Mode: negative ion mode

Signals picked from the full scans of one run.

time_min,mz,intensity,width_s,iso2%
0.51,294.802,4.1e0,8,-
0.51,466.722,3.0e0,12,-
0.53,190.892,1.0e1,15,-
0.54,145.901,8.1e0,6,-
0.56,137.009,2.0e1,24,-
0.58,102.944,8.1e0,7,-
0.58,304.875,6.8e0,11,-
0.58,236.876,5.1e0,9,-
0.58,242.872,4.1e0,7,-
0.58,525.696,3.0e0,9,-
0.60,148.903,8.4e0,9,-
0.60,350.870,5.1e0,9,-
0.61,363.725,7.3e0,7,-
0.61,475.807,6.1e0,10,-
0.63,146.902,1.9e1,7,-
0.63,607.688,4.1e0,6,-
0.65,247.939,2.3e1,22,-
1.02,631.175,2.4e1,6,-
1.04,761.903,2.3e1,5,-
1.05,733.913,2.2e1,9,-
1.09,699.967,2.2e1,7,-
1.09,133.203,2.1e1,5,-
1.09,737.920,2.1e1,6,-
1.09,694.936,2.1e1,4,-
1.09,660.928,2.1e1,9,-
1.11,490.831,2.0e1,9,-
1.12,447.837,2.5e1,6,-
1.12,137.010,2.3e1,9,-
1.16,752.860,1.8e1,4,-
1.22,250.947,2.0e1,6,-
1.22,143.000,1.5e1,12,-
1.31,534.960,2.2e1,10,-
1.31,145.016,1.5e1,12,-
1.34,559.919,2.5e1,9,-
1.36,516.008,2.4e1,6,-
1.58,1148.344,2.3e1,7,-
1.58,547.830,1.3e1,7,-
1.58,388.993,1.3e1,6,-
1.60,430.828,2.5e1,8,-
1.62,198.956,2.4e1,5,-
1.62,244.942,2.3e1,8,-
1.62,399.950,1.9e1,4,-
1.62,441.828,1.2e1,5,-
1.63,620.882,2.4e1,5,-
1.63,694.877,2.3e1,6,-
1.63,200.947,1.8e1,5,-
1.65,355.950,1.5e1,5,-
1.65,403.789,1.0e1,8,-
1.65,305.791,9.1e0,7,-
1.70,144.898,1.4e1,11,-
1.73,302.790,1.4e1,10,-
1.77,143.900,1.5e1,32,-
1.84,760.132,2.2e1,7,-
1.89,609.990,2.4e1,5,-
1.89,137.010,1.9e1,33,-
1.89,766.701,1.1e1,6,-
1.92,701.122,2.4e1,11,-
1.97,1008.269,2.0e1,12,-
1.99,142.899,9.1e0,12,-
2.01,613.143,2.1e1,8,-
2.02,146.900,2.2e1,8,-
2.09,990.338,1.1e1,6,-
2.09,111.012,5.1e0,4,-
2.11,304.791,1.9e1,8,-
2.11,247.945,1.2e1,11,-
2.11,187.887,1.0e1,10,-
2.11,299.785,9.1e0,5,-
2.11,306.082,8.1e0,10,-
2.13,144.899,1.3e1,13,-
2.13,404.939,1.1e1,7,-
2.13,184.888,6.1e0,9,-
2.16,938.284,1.5e1,6,-
2.19,479.044,1.7e1,8,-
2.21,437.046,1.8e1,8,-
2.23,305.780,1.4e1,11,-
2.28,144.897,1.7e1,18,-
2.28,188.891,8.6e0,8,-
2.30,247.938,2.0e1,8,-
2.30,146.897,2.0e1,16,-
2.30,188.884,1.2e1,14,-
2.40,190.891,1.4e1,15,-
2.41,103.923,4.7e0,7,-
2.43,146.935,1.0e1,7,-
2.43,306.083,7.1e0,9,-
2.45,240.873,1.1e1,18,-
2.47,145.899,1.1e1,15,-
2.48,148.904,1.1e1,15,-
2.48,298.807,6.1e0,8,-
2.50,247.943,1.1e1,5,-
2.52,140.901,1.8e1,10,-
2.53,246.937,2.1e1,14,-
2.53,537.973,1.2e1,7,-
2.55,513.038,1.8e1,4,-
2.55,185.039,1.1e1,6,-
2.57,535.945,1.9e1,10,-
2.64,302.790,1.5e1,12,-
2.67,303.787,9.7e0,7,-
2.69,237.873,9.1e0,7,-
2.70,246.934,2.4e1,9,-
2.70,144.897,1.9e1,37,-
2.72,316.793,4.1e0,9,-
2.74,299.793,8.2e0,9,-
2.77,143.900,1.8e1,20,-
2.77,611.153,1.5e1,13,-
2.79,184.886,7.0e0,8,-
2.81,438.052,1.6e1,9,-
2.82,137.011,2.2e1,33,-
2.82,725.091,7.6e0,8,-
2.87,140.898,1.8e1,11,-
2.87,116.927,9.1e0,10,-
2.91,145.900,1.0e1,6,-
2.92,184.890,2.0e1,6,-
2.92,301.792,1.0e1,8,-
2.92,189.888,9.1e0,9,-
2.92,186.890,9.0e0,6,-
2.94,190.891,1.8e1,8,-
2.94,188.886,1.8e1,4,-
2.94,187.889,1.7e1,4,-
2.94,784.086,8.1e0,4,-
2.98,220.830,1.1e1,7,-
3.01,247.939,1.4e1,8,-
3.01,148.902,1.1e1,13,-
3.03,301.797,1.4e1,14,-
3.04,307.791,1.4e1,17,-
3.04,390.814,7.1e0,6,-
3.06,190.886,1.4e1,9,-
3.09,145.904,1.4e1,11,-
3.13,302.785,2.4e1,9,-
3.13,116.926,8.1e0,8,-
3.16,728.178,1.7e1,8,-
3.20,144.900,2.2e1,18,-
3.20,305.780,1.2e1,8,-
3.20,188.887,1.0e1,9,-
3.21,344.859,1.3e1,5,-
3.21,190.892,1.2e1,10,-
3.25,140.902,1.7e1,19,-
3.33,416.005,2.1e1,8,-
3.40,246.939,2.1e1,5,-
3.42,143.900,1.9e1,18,-
3.45,144.899,1.9e1,14,-
3.45,142.897,1.3e1,16,-
3.45,240.870,1.2e1,7,-
3.49,306.790,1.5e1,11,-
3.49,218.827,9.1e0,9,-
3.52,914.065,2.3e1,4,-
3.54,971.143,2.1e1,5,-
3.59,145.900,1.7e1,7,-
3.60,248.940,2.5e1,6,-
3.60,140.902,1.5e1,11,-
3.62,344.865,1.8e1,5,-
3.66,246.940,2.0e1,11,-
3.72,809.192,2.3e1,7,-
3.79,137.009,1.7e1,6,-
3.81,116.927,1.7e1,5,-
3.86,307.788,1.3e1,7,-
3.89,436.044,1.7e1,6,-
3.94,777.042,2.3e1,7,-
3.94,787.239,1.3e1,7,-
4.01,137.012,1.7e1,13,-
4.05,142.900,1.3e1,6,-
4.08,855.083,2.3e1,8,-
4.10,143.900,2.0e1,10,-
4.10,857.130,1.7e1,11,-
4.10,247.941,1.6e1,11,-
4.10,436.040,1.5e1,11,-
4.12,933.235,2.5e1,6,-
4.13,148.903,2.1e1,8,-
4.15,145.901,1.4e1,5,-
4.15,299.790,1.1e1,12,-
4.18,306.783,2.4e1,11,-
4.22,248.937,2.1e1,8,-
4.27,866.928,2.1e1,10,-
4.29,137.008,2.0e1,17,-
4.40,436.044,1.3e1,10,-
4.42,144.897,2.0e1,10,-
4.42,148.903,1.6e1,9,-
4.44,696.075,1.6e1,6,-
4.44,429.810,1.2e1,6,-
4.46,143.900,1.8e1,9,-
4.47,302.786,1.8e1,4,-
4.47,222.827,1.1e1,8,-
4.49,306.793,1.7e1,9,-
4.49,140.902,1.4e1,7,-
4.71,492.105,2.4e1,17,-
4.73,137.009,1.9e1,35,-
4.73,304.797,1.2e1,6,-
4.74,305.792,1.6e1,8,-
4.74,306.783,1.4e1,9,-
4.76,739.203,2.4e1,6,-
4.76,301.797,1.1e1,7,-
4.83,300.797,1.3e1,9,-
4.86,190.889,1.7e1,20,-
4.86,184.891,1.5e1,8,-
4.86,187.892,1.4e1,14,-
4.90,247.942,1.4e1,7,-
4.91,594.149,1.0e1,5,-
4.93,246.940,1.9e1,19,-
4.93,240.874,1.0e1,7,-
4.95,145.898,1.6e1,20,-
5.02,216.833,1.0e1,8,-
5.03,609.142,1.5e1,7,-
5.07,807.277,1.8e1,7,-
5.07,308.778,1.7e1,12,-
5.07,242.870,5.7e0,10,-
5.08,260.817,8.1e0,12,-
5.14,144.897,2.2e1,18,-
5.15,305.786,2.0e1,10,-
5.15,240.877,1.0e1,8,-
5.17,415.201,1.9e1,7,-
5.17,594.159,1.1e1,10,-
5.17,301.784,1.1e1,7,-
5.19,344.862,1.7e1,15,-
5.19,345.865,7.1e0,10,-
5.22,148.902,1.8e1,27,-
5.24,146.943,1.0e1,7,-
5.25,681.439,1.3e1,7,-
5.25,216.830,8.0e0,9,-
5.29,455.218,8.1e0,9,-
5.31,184.892,1.0e1,16,-
5.32,316.878,1.2e1,7,-
5.34,187.888,1.2e1,18,-
5.36,145.900,1.8e1,30,-
5.36,795.308,1.8e1,9,-
5.36,218.832,1.3e1,13,-
5.37,250.948,2.3e1,37,-
5.37,308.787,1.7e1,10,-
5.39,301.792,1.4e1,9,-
5.39,739.226,1.0e1,13,-
5.39,615.228,6.3e0,12,-
5.41,142.896,1.7e1,11,-
5.41,895.348,1.5e1,7,-
5.42,593.156,2.3e1,16,-
5.42,188.888,1.7e1,18,-
5.42,953.301,1.5e1,6,-
5.42,429.798,1.1e1,5,-
5.44,535.148,1.6e1,7,-
5.46,142.900,1.7e1,12,-
5.46,100.933,7.1e0,7,-
5.48,187.944,6.1e0,11,-
5.49,140.901,2.1e1,64,-
5.53,220.830,1.4e1,14,-
5.54,143.903,1.6e1,7,-
5.54,401.815,1.1e1,6,-
5.56,238.870,1.0e1,16,-
5.58,300.792,1.7e1,10,-
5.58,117.927,5.1e0,10,-
5.61,307.792,1.6e1,8,-
5.63,308.787,2.0e1,16,-
5.63,340.861,9.1e0,12,-
5.65,187.889,1.2e1,9,-
5.66,246.938,2.0e1,19,-
5.66,190.893,1.4e1,8,-
5.68,577.321,8.1e0,9,-
5.71,593.156,1.7e1,6,-
5.73,115.921,2.0e1,53,-
5.73,657.004,1.3e1,10,-
5.73,220.830,9.7e0,7,-
5.73,103.922,5.1e0,9,-
5.75,809.324,7.7e0,8,-
5.75,102.934,7.5e0,11,-
5.75,117.934,5.1e0,8,-
5.78,184.894,1.0e1,9,-
5.78,739.203,9.1e0,8,-
5.78,146.943,8.1e0,11,-
5.80,183.014,8.1e0,6,-
5.80,410.750,5.1e0,12,-
5.83,146.937,1.6e1,15,-
5.83,240.868,1.0e1,17,-
5.83,214.835,7.1e0,6,-
5.85,145.900,1.9e1,28,-
5.85,299.789,1.2e1,11,-
5.87,627.376,2.3e1,7,-
5.87,246.941,1.5e1,10,-
5.88,300.798,1.4e1,8,-
5.92,577.165,1.4e1,6,-
5.92,851.348,1.0e1,7,-
5.93,190.891,2.2e1,28,-
5.93,765.270,1.6e1,4,-
5.93,344.862,1.5e1,7,-
5.95,305.793,1.8e1,18,-
5.95,188.887,1.5e1,14,-
5.95,893.164,1.2e1,8,-
5.95,270.867,1.1e1,14,-
5.95,821.292,7.1e0,17,-
5.97,571.262,1.7e1,5,-
5.97,647.258,7.1e0,12,-
5.99,246.938,2.2e1,8,-
5.99,187.891,1.1e1,14,-
6.02,591.050,1.4e1,6,-
6.04,148.904,2.2e1,35,-
6.05,306.785,2.1e1,11,-
6.05,677.254,1.5e1,4,-
6.05,296.800,9.6e0,5,-
6.05,102.954,7.7e0,16,-
6.05,693.135,4.1e0,8,-
6.09,219.830,1.0e1,10,-
6.09,176.856,1.0e1,8,-
6.09,184.890,9.9e0,6,-
6.12,142.900,2.0e1,24,-
6.12,344.854,1.4e1,8,-
6.14,664.279,8.1e0,8,-
6.16,115.923,2.3e1,12,-
6.16,222.825,9.1e0,6,-
6.17,663.253,1.7e1,8,-
6.17,299.792,1.0e1,5,-
6.17,418.789,7.1e0,14,-
6.21,250.943,2.4e1,8,-
6.21,137.012,1.8e1,20,-
6.21,100.928,1.0e1,9,-
6.22,184.894,1.2e1,7,-
6.22,259.820,7.1e0,10,-
6.26,246.941,2.3e1,10,-
6.29,306.792,1.8e1,15,-
6.29,103.922,8.1e0,12,-
6.31,187.889,1.4e1,15,-
6.31,308.769,1.3e1,9,-
6.31,117.930,1.0e1,27,-
6.31,342.850,8.0e0,8,-
6.33,220.833,1.7e1,17,-
6.33,640.125,1.4e1,7,-
6.33,305.870,9.1e0,9,-
6.34,643.118,2.4e1,7,-
6.34,188.890,1.3e1,15,-
6.36,296.806,1.0e1,9,-
6.36,617.264,8.1e0,7,-
6.39,723.257,2.0e1,6,-
6.39,676.281,1.7e1,10,-
6.39,555.122,1.0e1,10,-
6.41,240.873,1.1e1,15,-
6.41,183.015,4.1e0,6,-
6.43,647.258,1.1e1,7,-
6.44,645.127,2.0e1,11,-
6.44,189.888,8.1e0,6,-
6.50,188.885,1.4e1,6,-
6.50,129.939,5.1e0,8,-
6.51,112.987,9.1e0,16,-
6.53,248.941,2.3e1,58,-
6.53,145.902,1.9e1,23,-
6.53,148.902,1.7e1,17,-
6.53,300.787,1.7e1,7,-
6.55,102.948,1.3e1,9,-
6.55,300.872,5.1e0,10,-
6.56,103.920,6.1e0,5,-
6.56,298.787,6.1e0,9,-
6.58,142.899,1.7e1,14,-
6.60,146.937,1.8e1,13,-
6.60,179.106,1.6e1,3,-
6.61,217.835,8.1e0,15,-
6.61,256.830,8.1e0,10,-
6.61,180.856,5.3e0,5,-
6.65,270.862,1.6e1,7,-
6.65,440.248,9.1e0,5,-
6.67,250.947,2.2e1,8,-
6.67,599.258,1.4e1,9,-
6.67,492.123,3.0e0,7,-
6.68,551.253,2.0e1,5,-
6.68,136.891,5.1e0,8,-
6.70,347.191,1.7e1,6,-
6.70,629.280,1.1e1,7,-
6.70,117.926,8.1e0,5,-
6.72,645.262,2.0e1,9,-
6.72,187.892,1.5e1,15,-
6.72,102.937,1.0e1,6,-
6.72,114.940,5.1e0,11,-
6.72,339.798,4.1e0,11,-
6.73,190.892,1.8e1,18,-
6.73,577.160,6.1e0,11,-
6.75,262.816,1.1e1,12,-
6.77,148.899,1.1e1,13,-
6.77,186.889,7.1e0,5,-
6.77,237.874,6.1e0,8,-
6.77,258.824,5.1e0,10,-
6.78,137.009,2.3e1,44,-
6.78,142.897,1.5e1,7,-
6.78,102.953,9.1e0,6,-
6.80,302.788,1.9e1,7,-
6.80,188.889,1.5e1,8,-
6.80,305.783,1.5e1,12,-
6.80,240.872,1.1e1,8,-
6.80,316.866,9.1e0,10,-
6.80,401.809,7.1e0,8,-
6.82,112.988,8.3e0,6,-
6.82,600.133,3.0e0,12,-
6.84,430.794,6.1e0,8,-
6.85,246.938,1.9e1,20,-
6.85,531.716,4.1e0,7,-
6.87,641.634,4.1e0,10,-
6.87,646.648,4.1e0,10,-
6.89,303.787,1.1e1,10,-
6.89,301.784,8.1e0,7,-
6.89,362.744,7.1e0,7,-
6.89,492.735,4.1e0,16,-
6.90,184.892,1.1e1,8,-
6.92,145.904,1.9e1,7,-
6.92,493.081,7.1e0,8,-
6.92,577.166,6.1e0,8,-
6.94,304.789,2.4e1,14,-
6.94,340.863,9.1e0,5,-
6.94,192.888,5.1e0,6,-
6.94,221.867,4.1e0,12,-
